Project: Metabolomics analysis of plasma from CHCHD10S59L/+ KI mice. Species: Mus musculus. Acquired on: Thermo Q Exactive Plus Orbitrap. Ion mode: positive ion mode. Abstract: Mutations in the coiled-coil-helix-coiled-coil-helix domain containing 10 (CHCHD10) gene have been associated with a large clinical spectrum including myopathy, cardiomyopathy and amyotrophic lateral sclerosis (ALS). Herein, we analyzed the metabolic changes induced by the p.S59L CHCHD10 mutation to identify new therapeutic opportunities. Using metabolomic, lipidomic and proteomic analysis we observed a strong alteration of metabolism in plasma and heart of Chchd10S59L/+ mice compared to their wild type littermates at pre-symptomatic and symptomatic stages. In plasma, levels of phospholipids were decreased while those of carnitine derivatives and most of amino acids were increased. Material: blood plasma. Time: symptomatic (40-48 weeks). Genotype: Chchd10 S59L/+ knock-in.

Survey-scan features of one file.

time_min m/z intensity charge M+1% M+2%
1.21 131.086 2.2e6 - - -
1.21 72.045 1.2e6 - - -
1.21 289.180 1.0e6 - - -
1.21 414.216 9.0e5 - - -
1.21 71.086 8.8e5 - - -
1.21 179.107 4.9e5 - - -
1.21 99.045 4.5e5 - - -
1.22 128.107 2.0e6 - - -
1.22 238.100 1.4e6 - - -
1.22 369.183 1.0e6 - - -
1.22 281.907 9.0e5 - - -
1.22 255.159 8.2e5 - - -
1.22 164.152 8.1e5 - - -
1.22 180.139 7.9e5 - - -
1.22 277.181 6.6e5 - - -
1.22 85.065 1.8e6 - - -
1.22 380.353 1.6e6 - - -
1.22 194.116 1.5e6 - - -
1.22 424.380 1.3e6 - - -
1.22 667.600 1.3e6 - - -
1.22 373.202 1.2e6 - - -
1.22 366.338 1.1e6 - - -
1.22 368.221 1.1e6 - - -
1.22 120.089 9.8e5 - - -
1.22 140.107 9.7e5 - - -
1.22 422.364 9.3e5 - - -
1.22 110.097 8.8e5 - - -
1.22 326.342 8.8e5 - - -
1.22 192.147 8.7e5 - - -
1.22 213.149 8.7e5 - - -
1.22 361.141 8.0e5 - - -
1.22 106.074 7.3e5 - - -
1.22 283.156 6.8e5 - - -
1.22 520.511 6.2e5 - - -
1.22 166.087 3.9e5 - - -
1.23 211.157 2.0e6 - - -
1.23 160.133 1.9e6 - - -
1.23 100.076 1.7e6 - - -
1.23 83.050 1.1e6 - - -
1.23 307.191 9.1e5 - - -
1.23 394.369 8.5e5 - - -
1.23 132.081 8.5e5 - - -
1.23 94.074 8.2e5 - - -
1.23 270.280 2.0e6 - - -
1.23 370.333 1.8e6 - - -
1.23 353.270 1.8e6 - - -
1.23 657.506 1.3e6 - - -
1.23 95.050 1.2e6 - - -
1.23 325.322 1.1e6 - - -
1.23 593.599 9.4e5 - - -
1.23 263.082 9.1e5 - - -
1.23 112.084 9.0e5 - - -
1.23 436.379 7.0e5 - - -
1.23 151.076 7.0e5 - - -
1.23 375.323 2.3e6 1 30 -
1.23 71.050 1.6e6 - - -
1.23 356.317 1.6e6 - - -
1.23 432.193 1.5e6 - - -
1.23 335.295 1.1e6 - - -
1.23 337.330 9.5e5 - - -
1.23 312.290 9.3e5 - - -
1.23 408.239 8.1e5 - - -
1.23 83.085 7.2e5 - - -
1.24 143.107 1.7e6 - - -
1.24 59.037 1.6e6 - - -
1.24 151.148 1.3e6 - - -
1.24 368.317 1.3e6 - - -
1.24 80.050 1.3e6 - - -
1.24 211.145 1.1e6 - - -
1.24 368.244 1.0e6 - - -
1.24 100.113 9.3e5 - - -
1.24 126.092 9.0e5 - - -
1.24 65.039 8.8e5 - - -
1.24 237.149 8.5e5 - - -
1.24 115.055 2.2e6 - - -
1.24 159.117 1.8e6 - - -
1.24 86.061 1.6e6 - - -
1.24 367.249 1.4e6 - - -
1.24 96.090 1.1e6 - - -
1.24 138.100 1.0e6 - - -
1.24 99.081 8.9e5 - - -
1.24 375.156 7.3e5 - - -
1.24 424.234 6.9e5 - - -
1.25 253.253 2.2e6 - - -
1.25 141.091 2.1e6 - - -
1.25 366.301 2.0e6 - - -
1.25 308.296 1.9e6 - - -
1.25 269.129 1.9e6 - - -
1.25 97.065 1.8e6 - - -
1.25 387.181 1.5e6 - - -
1.25 459.279 1.3e6 - - -
1.25 535.520 8.5e5 - - -
1.25 340.286 8.0e5 - - -
1.25 236.094 7.8e5 - - -
1.25 68.058 5.3e5 - - -
1.25 154.123 1.9e6 - - -
1.25 167.143 1.4e6 - - -
1.25 69.069 9.8e5 - - -
1.25 181.080 9.6e5 - - -
1.25 184.134 8.7e5 - - -
1.26 179.180 1.2e6 - - -
1.26 207.175 1.1e6 - - -
1.26 72.285 1.1e6 - - -
1.26 136.121 9.8e5 - - -
1.26 150.136 6.9e5 - - -
1.26 682.447 6.7e5 - - -
1.26 252.241 1.8e6 - - -
1.26 71.086 1.5e6 - - -
1.26 609.522 1.4e6 - - -
1.26 350.306 1.3e6 - - -
1.26 219.211 1.2e6 - - -
1.26 165.164 1.2e6 - - -
1.26 384.239 1.1e6 - - -
1.26 414.323 1.0e6 - - -
1.26 264.234 8.4e5 - - -
1.26 59.036 7.7e5 - - -
1.26 300.254 7.5e5 - - -
1.26 253.101 7.4e5 - - -
1.26 375.218 6.2e5 - - -
1.26 231.212 5.9e5 - - -
1.27 146.060 2.0e6 - - -
1.27 266.249 1.8e6 - - -
1.27 591.511 1.1e6 - - -
1.27 132.066 6.7e5 - - -
1.27 316.225 1.2e6 - - -
1.27 224.084 1.2e6 - - -
1.27 328.285 1.1e6 - - -
1.27 386.255 7.2e5 - - -
1.27 189.164 5.9e5 - - -
1.28 265.217 2.0e6 - - -
1.28 271.228 1.5e6 - - -
1.28 247.206 1.2e6 - - -
1.28 342.265 1.0e6 - - -
1.28 209.055 9.6e5 - - -
1.28 257.191 5.3e5 - - -
1.28 191.180 1.8e6 - - -
1.28 253.217 1.5e6 - - -
1.28 256.228 1.5e6 - - -
1.28 607.506 1.0e6 - - -
1.28 294.128 9.9e5 - - -
1.28 238.189 9.5e5 - - -
1.28 249.222 9.2e5 - - -
1.28 378.162 9.2e5 - - -
1.28 613.493 8.4e5 - - -
1.28 125.016 8.2e5 - - -
1.28 392.177 7.6e5 - - -
1.28 217.196 7.4e5 - - -
1.28 324.254 7.1e5 - - -
1.28 315.197 6.7e5 - - -
1.28 225.222 6.7e5 - - -
1.28 236.084 6.6e5 - - -
1.28 187.149 6.3e5 - - -
1.29 209.073 1.6e6 - - -
1.29 298.238 1.5e6 - - -
1.29 272.259 1.3e6 - - -
1.29 224.201 1.3e6 - - -
1.29 219.175 1.3e6 - - -
1.29 354.302 1.2e6 - - -
1.29 380.338 1.2e6 - - -
1.29 394.354 1.0e6 - - -
1.29 258.207 1.0e6 - - -
1.29 338.270 9.9e5 - - -
1.29 291.254 9.6e5 - - -
1.29 348.151 9.0e5 - - -
1.29 237.106 7.9e5 - - -
1.29 121.065 7.3e5 - - -
1.29 267.160 5.3e5 - - -
1.29 207.102 4.9e5 - - -
1.29 421.307 4.7e5 - - -
1.29 143.086 4.6e5 - - -
1.29 478.199 2.2e6 1 34 -
1.29 268.264 2.2e6 1 21 -
1.29 268.191 1.3e6 - - -
1.29 235.206 1.1e6 - - -
1.29 300.290 1.0e6 - - -
1.29 362.167 8.8e5 - - -
1.29 172.170 8.5e5 - - -
1.29 363.311 8.3e5 - - -
1.29 326.270 7.3e5 - - -
1.29 211.070 6.6e5 - - -
1.29 358.260 6.0e5 - - -
1.29 124.087 5.8e5 - - -
1.29 140.107 5.5e5 - - -
1.29 253.082 4.8e5 - - -
1.29 233.154 4.2e5 - - -
1.29 191.063 4.1e5 - - -
1.30 291.196 1.9e6 - - -
1.30 458.349 1.6e6 - - -
1.30 177.164 1.4e6 - - -
1.30 236.202 1.2e6 - - -
1.30 307.239 1.0e6 - - -
1.30 252.233 9.6e5 - - -
1.30 158.154 8.8e5 - - -
1.30 205.159 7.0e5 - - -
1.30 332.156 6.3e5 - - -
1.30 263.201 5.7e5 - - -
1.30 146.981 5.7e5 - - -
1.30 207.139 5.7e5 - - -
1.30 307.191 5.6e5 - - -
1.30 319.227 5.4e5 - - -
1.30 348.194 4.8e5 - - -
1.30 129.070 4.4e5 - - -
1.30 291.217 1.1e6 - - -
1.30 116.053 1.0e6 - - -
1.30 166.087 9.9e5 - - -
1.30 187.076 7.3e5 - - -
1.30 354.265 7.1e5 - - -
1.30 249.106 7.0e5 - - -
1.30 255.113 6.1e5 - - -
1.30 322.202 5.2e5 - - -
1.30 101.060 4.8e5 - - -
1.30 367.212 4.4e5 - - -
1.30 348.254 4.1e5 - - -
1.30 403.177 4.1e5 - - -
1.30 407.292 3.9e5 - - -
1.30 284.186 3.6e5 - - -
1.30 370.260 3.4e5 - - -
1.31 223.170 2.0e6 - - -
1.31 237.124 1.8e6 - - -
1.31 324.135 1.8e6 - - -
1.31 344.244 1.6e6 - - -
1.31 144.982 1.3e6 - - -
1.31 433.380 8.1e5 - - -
1.31 340.250 7.1e5 - - -
1.31 158.045 5.2e5 - - -
1.31 325.221 4.6e5 - - -
1.31 537.427 4.6e5 - - -
1.31 205.043 4.2e5 - - -
1.31 338.100 2.3e6 - - -
1.31 285.124 1.9e6 1 23 -
1.31 623.501 1.1e6 1 32 -
1.31 274.181 1.0e6 - - -
1.31 343.264 9.7e5 - - -
1.31 217.155 9.4e5 - - -
1.31 329.187 8.1e5 - - -
1.31 511.412 7.4e5 - - -
1.31 224.092 6.3e5 - - -
1.31 313.192 6.0e5 - - -
1.31 222.186 5.9e5 - - -
1.31 169.086 5.5e5 - - -
1.31 266.176 4.3e5 - - -
1.31 179.143 2.1e6 1 17 -
1.31 359.328 1.5e6 1 31 -
1.31 438.380 1.5e6 - - -
1.31 210.186 1.5e6 - - -
1.31 284.223 1.4e6 - - -
1.31 690.554 1.3e6 1 62 -
1.31 452.396 1.2e6 - - -
1.31 221.154 5.8e5 - - -
1.31 338.234 5.4e5 - - -
1.31 716.570 4.7e5 - - -
1.31 421.380 4.4e5 - - -
1.31 286.202 3.7e5 - - -
1.32 259.206 2.2e6 1 25 -
1.32 242.176 1.7e6 - - -
1.32 197.154 1.5e6 - - -
1.32 266.212 9.6e5 - - -
1.32 278.095 9.3e5 - - -
1.32 274.217 9.2e5 - - -
1.32 238.181 7.1e5 - - -
1.32 350.210 6.5e5 - - -
1.32 407.174 6.0e5 - - -
1.32 373.307 5.3e5 - - -
1.32 322.239 5.2e5 - - -
1.32 353.244 4.8e5 - - -
1.32 353.281 4.5e5 - - -
1.32 290.176 4.2e5 - - -
1.32 120.081 3.9e5 - - -
1.32 143.086 3.5e5 - - -
1.32 345.247 3.5e5 - - -
1.32 241.195 3.4e5 - - -
1.32 182.986 1.4e6 - - -
1.32 342.229 8.0e5 - - -
1.32 252.160 6.2e5 - - -
1.32 208.170 6.1e5 - - -
1.32 104.071 3.9e5 - - -
1.33 203.140 2.1e6 - - -
1.33 329.253 7.8e5 - - -
1.33 139.988 4.3e5 - - -
1.33 424.364 2.2e6 1 21 -
1.33 145.076 1.3e6 - - -
1.33 336.252 1.3e6 - - -
1.33 180.175 1.3e6 - - -
1.33 540.235 1.2e6 1 34 -
1.33 230.176 1.1e6 - - -
1.33 343.166 9.4e5 - - -
1.33 309.218 7.5e5 - - -
1.33 295.203 6.6e5 - - -
1.33 194.154 6.5e5 - - -
1.33 188.071 5.7e5 - - -
1.33 235.170 3.9e5 - - -
1.33 298.166 3.9e5 - - -
1.33 556.444 3.8e5 - - -
1.33 150.128 3.3e5 - - -
1.33 115.076 3.3e5 - - -
1.33 267.196 3.2e5 - - -
1.34 324.218 2.2e6 - - -
1.34 305.187 2.0e6 1 19 -
1.34 137.133 1.8e6 - - -
1.34 306.207 1.8e6 - - -
1.34 233.075 1.5e6 - - -
1.34 275.180 1.0e6 - - -
1.34 700.575 8.1e5 - - -
1.34 177.047 7.8e5 - - -
1.34 282.207 6.9e5 - - -
1.34 141.959 6.5e5 - - -
1.34 166.123 6.1e5 - - -
1.34 224.165 6.1e5 - - -
1.34 222.149 6.0e5 - - -
1.34 552.485 5.2e5 - - -
1.34 264.160 4.8e5 - - -
1.34 236.084 4.3e5 - - -
1.34 150.136 4.2e5 - - -
1.34 215.165 4.1e5 - - -
1.34 365.197 4.1e5 - - -
1.34 412.292 3.6e5 - - -
1.34 366.227 3.3e5 - - -
1.34 256.191 1.9e6 - - -
1.34 201.149 1.4e6 - - -
1.34 467.386 7.2e5 - - -
1.34 256.155 6.8e5 - - -
1.34 371.291 6.3e5 - - -
1.34 173.096 6.1e5 - - -
1.34 160.076 6.0e5 - - -
1.34 206.082 5.2e5 - - -
1.34 201.106 4.7e5 - - -
1.34 205.123 3.6e5 - - -
1.34 361.343 3.4e5 - - -
1.35 138.128 2.1e6 - - -
1.35 183.150 2.1e6 - - -
1.35 502.375 2.0e6 1 30 -
1.35 268.074 1.9e6 1 18 37
1.35 301.119 1.7e6 - - -
1.35 208.134 1.5e6 - - -
1.35 499.376 1.2e6 1 37 -
1.35 453.370 8.5e5 - - -
1.35 321.218 6.9e5 - - -
1.35 229.144 6.1e5 - - -
1.35 252.196 6.0e5 - - -
1.35 301.156 5.5e5 - - -
1.35 451.391 5.2e5 - - -
1.35 111.045 4.5e5 - - -
1.35 223.133 4.0e5 - - -
1.35 190.123 3.9e5 - - -
1.35 177.091 3.9e5 - - -
1.35 221.118 3.7e5 - - -
1.35 209.118 2.1e6 - - -
1.35 177.128 1.6e6 - - -
1.35 214.144 1.5e6 - - -
1.35 339.102 9.8e5 - - -
1.35 179.107 9.2e5 - - -
1.35 251.176 7.7e5 - - -
1.35 437.375 7.4e5 - - -
1.35 483.381 6.9e5 - - -
1.35 277.192 5.5e5 - - -
1.35 136.076 5.2e5 - - -
1.35 348.216 4.9e5 - - -
1.35 223.989 4.7e5 - - -
1.35 309.091 3.6e5 - - -
1.35 353.317 3.4e5 - - -
1.35 280.192 3.1e5 - - -
1.35 187.133 1.8e6 - - -
1.35 168.139 1.7e6 - - -
1.35 203.128 1.5e6 - - -
1.35 167.107 1.3e6 - - -
1.35 185.118 1.2e6 - - -
1.35 180.139 1.2e6 - - -
1.35 482.406 1.1e6 1 41 -
1.35 379.179 1.0e6 - - -
1.35 164.144 8.5e5 - - -
1.35 222.053 6.6e5 - - -
1.35 240.160 5.8e5 - - -
1.35 130.065 5.4e5 - - -
1.35 242.139 5.3e5 - - -
1.35 122.105 4.3e5 - - -
1.35 381.176 3.9e5 - - -
1.35 280.154 3.8e5 - - -
1.36 250.142 2.1e6 - - -
1.36 220.131 1.4e6 - - -
1.36 199.133 1.0e6 - - -
1.36 271.202 7.7e5 - - -
1.36 350.232 6.5e5 - - -
1.36 224.128 6.3e5 - - -
1.36 217.192 1.1e6 - - -
1.36 224.186 8.5e5 - - -
1.36 496.422 8.2e5 - - -
1.36 352.153 7.8e5 - - -
1.36 169.134 7.2e5 - - -
1.36 345.182 5.0e5 - - -
1.37 468.390 1.1e6 - - -
1.37 465.370 9.9e5 - - -
1.37 216.196 7.9e5 - - -
1.37 409.344 7.2e5 - - -
1.37 425.375 5.5e5 - - -
1.37 330.265 1.8e6 1 22 -
1.37 65.039 1.4e6 - - -
1.37 80.050 1.3e6 - - -
1.37 87.045 7.9e5 - - -
1.37 106.066 7.4e5 - - -
1.37 151.097 6.9e5 - - -
